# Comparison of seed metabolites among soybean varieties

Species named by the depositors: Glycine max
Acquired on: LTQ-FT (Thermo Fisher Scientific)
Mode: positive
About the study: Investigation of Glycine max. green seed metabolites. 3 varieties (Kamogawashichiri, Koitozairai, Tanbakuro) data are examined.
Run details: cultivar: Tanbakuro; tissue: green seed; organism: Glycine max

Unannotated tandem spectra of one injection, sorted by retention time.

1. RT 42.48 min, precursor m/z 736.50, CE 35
595.47 100
596.52 31

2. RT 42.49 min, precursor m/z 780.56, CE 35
500.36 96
502.42 95
518.54 76
520.31 95
521.22 45
553.73 51
595.68 81
596.47 72
597.56 52
637.50 36
666.56 33
761.69 49
762.65 100
763.36 32

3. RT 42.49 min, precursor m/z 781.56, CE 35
442.56 34
500.41 42
502.90 36
503.65 48
504.60 48
518.48 33
520.29 33
553.50 100
554.18 52
595.49 44
605.63 37
670.08 42
762.44 39
763.51 77

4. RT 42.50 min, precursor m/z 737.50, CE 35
595.43 100
596.51 43
597.60 19

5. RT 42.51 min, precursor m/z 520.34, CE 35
184.09 45
502.42 100
503.51 22

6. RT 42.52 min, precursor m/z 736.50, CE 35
595.48 100
596.45 33

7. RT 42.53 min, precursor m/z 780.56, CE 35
498.20 19
500.40 49
502.36 49
518.62 32
520.47 100
595.53 31
666.59 42
667.47 42
696.24 18
702.51 21
744.48 36
760.16 23
761.49 49
762.58 20

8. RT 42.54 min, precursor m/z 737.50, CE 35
595.48 100
596.48 38
597.47 14

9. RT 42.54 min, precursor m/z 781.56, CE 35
317.35 36
329.37 29
500.32 57
502.58 100
503.77 22
520.41 87
553.74 56
609.44 38
625.62 26
657.96 25
669.57 24
683.79 36
697.75 28
762.71 27

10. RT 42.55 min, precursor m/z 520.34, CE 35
184.13 51
185.20 3
502.38 100
503.46 22

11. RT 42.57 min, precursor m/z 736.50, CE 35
595.47 100
596.54 33

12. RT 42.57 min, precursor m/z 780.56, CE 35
349.53 39
378.26 43
463.36 39
502.64 100
520.26 96
553.64 71
570.61 61
575.63 62
623.60 49
666.83 78
680.31 71
746.25 69
762.22 67
764.01 39

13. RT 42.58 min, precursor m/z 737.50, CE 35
595.51 100
596.48 40
597.48 18

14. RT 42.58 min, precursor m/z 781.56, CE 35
245.68 33
367.11 32
502.68 100
518.63 41
520.50 46
534.47 32
575.52 34
595.20 38
596.86 39
667.54 78
697.21 43
763.16 41
764.13 80
765.73 57

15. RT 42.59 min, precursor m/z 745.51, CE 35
275.25 8
335.31 5
450.19 9
572.83 6
573.58 100
602.53 17
603.56 7
605.49 14
632.44 10
693.86 5
709.34 6
726.24 11
727.23 11
728.06 13

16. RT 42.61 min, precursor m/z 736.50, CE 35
595.45 100
596.52 32

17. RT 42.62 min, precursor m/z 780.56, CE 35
376.46 26
500.63 33
502.61 86
520.45 100
553.67 26
563.59 30
617.39 69
618.61 22
648.84 31
669.58 21
675.70 29
719.48 45
742.76 58
760.25 59

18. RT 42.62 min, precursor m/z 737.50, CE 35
595.47 100
596.47 40
597.52 14

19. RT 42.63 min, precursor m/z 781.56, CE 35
392.40 33
480.21 47
500.41 100
502.67 64
520.38 64
543.53 39
553.58 74
595.63 68
598.62 35
633.60 78
670.52 90
723.39 61
761.60 32
763.34 43

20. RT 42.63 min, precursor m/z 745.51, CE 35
317.40 7
573.54 100
602.72 29
603.51 9
605.07 10
605.76 6
607.25 6
630.67 8
632.29 7
633.53 9
651.15 8
656.61 6
727.12 33
728.23 7

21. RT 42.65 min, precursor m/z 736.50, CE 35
595.53 100
596.55 28

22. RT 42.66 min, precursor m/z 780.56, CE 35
282.15 30
500.43 34
501.36 31
502.48 83
503.48 35
518.50 32
519.26 44
520.48 100
595.41 37
609.59 32
668.81 38
697.49 42
701.06 42
735.40 43

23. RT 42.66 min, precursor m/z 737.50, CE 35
595.49 100
596.47 40
597.50 14

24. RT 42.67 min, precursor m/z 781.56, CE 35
444.10 26
500.45 61
502.39 100
520.37 30
539.35 36
596.49 55
597.48 21
600.57 20
617.25 28
643.44 31
668.75 34
756.28 21
762.15 54
763.43 22

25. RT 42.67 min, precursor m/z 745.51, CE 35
313.31 8
317.48 12
335.20 6
338.41 5
391.12 7
573.51 100
601.41 7
602.44 14
604.51 11
605.63 11
615.49 5
709.50 5
726.56 20
727.28 14

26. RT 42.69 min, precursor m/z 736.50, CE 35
595.47 100
596.55 35

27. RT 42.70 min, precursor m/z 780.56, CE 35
421.36 34
484.58 48
500.24 100
501.34 41
502.28 48
520.35 70
553.46 86
593.18 48
595.65 47
617.45 35
650.63 79
683.15 47
727.55 62
761.18 58

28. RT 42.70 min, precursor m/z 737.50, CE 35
595.50 100
596.49 37
597.55 12

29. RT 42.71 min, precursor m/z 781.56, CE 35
500.39 75
502.49 47
503.40 36
518.42 37
520.26 49
554.08 63
595.73 29
597.76 68
635.32 40
642.41 44
666.43 24
725.51 41
761.29 31
763.53 100

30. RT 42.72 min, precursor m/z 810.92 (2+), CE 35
666.09 30
680.06 100
681.10 23
722.41 15
723.04 14
727.74 14
736.36 96
737.11 77
787.89 12
788.62 17
1066.53 12
1164.58 32
1165.64 20
1221.63 14

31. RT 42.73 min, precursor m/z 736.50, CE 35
595.45 100
596.52 33

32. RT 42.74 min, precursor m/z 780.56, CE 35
500.35 29
518.26 47
519.49 82
520.36 100
595.55 81
598.70 50
608.41 43
649.54 86
666.59 27
669.78 27
742.78 60
744.63 45
760.04 34
762.82 90

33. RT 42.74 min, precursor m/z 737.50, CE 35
595.48 100
596.44 37
597.44 8

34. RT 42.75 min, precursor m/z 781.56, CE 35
500.37 63
502.59 100
518.41 51
519.29 44
520.53 100
554.23 52
595.54 64
642.02 50
683.13 74
708.57 66
745.22 60
747.59 67
762.18 58
763.41 70

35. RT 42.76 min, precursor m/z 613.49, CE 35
333.37 9
335.47 8
337.47 14
450.34 10
489.52 9
503.47 20
521.40 38
522.50 14
529.44 9
539.55 28
540.61 13
543.54 10
595.50 100
596.59 33

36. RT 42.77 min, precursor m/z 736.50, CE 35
595.51 100
596.44 24

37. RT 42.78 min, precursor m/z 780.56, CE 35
474.97 26
500.50 100
501.41 59
502.46 29
553.58 85
574.83 27
595.06 22
617.56 31
653.34 38
683.65 23
725.78 38
743.48 33
760.42 30
762.47 36

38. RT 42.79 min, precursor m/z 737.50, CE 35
595.48 100
596.47 45
597.40 11

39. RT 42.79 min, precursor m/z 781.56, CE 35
317.28 29
500.48 31
502.17 60
520.53 92
526.41 27
533.83 34
597.82 27
609.97 33
640.98 30
683.33 52
746.38 30
762.73 100
763.67 44
764.42 46

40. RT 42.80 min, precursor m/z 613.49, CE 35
335.41 13
337.40 12
399.34 12
489.50 15
503.32 34
521.51 45
522.54 16
529.58 10
539.57 22
540.60 9
543.49 14
557.53 14
595.47 100
596.58 28

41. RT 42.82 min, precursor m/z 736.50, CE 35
595.44 100
596.46 29

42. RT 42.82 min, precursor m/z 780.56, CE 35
308.10 34
377.75 27
500.49 100
515.97 52
519.24 20
520.51 38
522.52 21
595.32 72
597.27 27
606.28 17
660.59 40
666.46 30
683.70 22
761.57 21

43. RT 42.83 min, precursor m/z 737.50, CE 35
595.48 100
596.53 39
597.56 10

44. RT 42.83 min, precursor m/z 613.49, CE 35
333.28 11
335.47 13
337.46 12
475.43 12
489.46 17
503.43 23
517.47 11
521.53 48
522.57 16
529.40 10
539.38 27
540.50 10
595.46 100
596.50 31

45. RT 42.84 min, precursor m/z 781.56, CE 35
437.16 29
468.21 43
501.28 41
502.42 100
518.57 37
520.42 56
553.84 28
574.52 66
595.51 43
596.56 48
599.53 33
606.56 37
698.52 76
763.19 41

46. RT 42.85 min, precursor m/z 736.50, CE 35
595.49 100
596.52 32

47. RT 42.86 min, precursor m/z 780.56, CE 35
500.41 84
501.42 62
502.51 51
503.36 55
577.43 75
597.40 100
598.44 85
631.48 83
650.73 60
656.67 93
667.56 90
668.68 58
681.71 72
762.61 75

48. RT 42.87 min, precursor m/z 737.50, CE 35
595.44 100
596.47 37
597.45 11

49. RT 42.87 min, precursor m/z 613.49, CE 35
333.27 7
335.30 13
337.42 13
450.35 10
489.51 12
503.49 24
521.51 45
522.61 15
539.46 29
540.54 10
543.51 10
557.50 8
595.46 100
596.64 30

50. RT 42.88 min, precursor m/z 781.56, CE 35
379.17 32
385.01 26
500.31 56
501.50 82
502.49 70
511.76 23
518.57 37
520.49 60
553.36 54
595.22 23
596.50 24
639.33 27
669.50 34
763.36 100

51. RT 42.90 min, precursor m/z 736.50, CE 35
595.43 100
596.46 27

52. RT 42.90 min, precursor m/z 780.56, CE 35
479.24 29
500.49 25
502.27 100
518.33 23
598.07 36
617.79 18
639.08 33
667.59 34
671.20 22
699.23 27
707.21 18
726.35 38
761.47 16
762.80 22

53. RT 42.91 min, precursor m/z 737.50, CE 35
595.44 100
596.45 43
597.46 12

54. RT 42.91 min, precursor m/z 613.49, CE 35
335.31 12
337.46 12
449.31 9
489.53 9
503.48 18
521.39 38
522.33 16
529.47 9
539.51 26
540.63 10
543.39 10
577.66 9
595.51 100
596.53 28

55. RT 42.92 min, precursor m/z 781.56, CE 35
500.51 60
502.57 91
518.47 100
521.37 36
590.36 53
595.73 72
642.83 40
668.53 57
669.48 39
729.74 32
746.20 47
761.43 41
762.79 81
764.52 43

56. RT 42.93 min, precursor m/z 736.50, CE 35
595.40 100
596.55 40

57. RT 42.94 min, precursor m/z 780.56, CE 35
377.26 73
379.39 26
500.32 100
502.35 30
503.44 49
539.61 69
595.16 32
655.93 27
658.09 55
667.66 28
700.07 25
743.21 68
761.23 71
762.25 33

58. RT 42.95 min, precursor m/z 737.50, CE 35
595.47 100
596.44 38
597.51 10

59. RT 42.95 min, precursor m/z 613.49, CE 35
335.37 13
399.36 10
503.38 22
515.55 9
521.45 39
522.55 11
529.49 7
539.47 19
540.49 8
543.45 9
557.58 10
577.47 8
595.53 100
596.51 32

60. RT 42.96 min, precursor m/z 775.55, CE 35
405.26 15
573.52 17
585.53 13
613.51 100
655.19 13
663.55 17
721.35 26
722.08 14
723.99 14
739.11 71
755.27 14
756.83 42
757.64 90
758.56 19
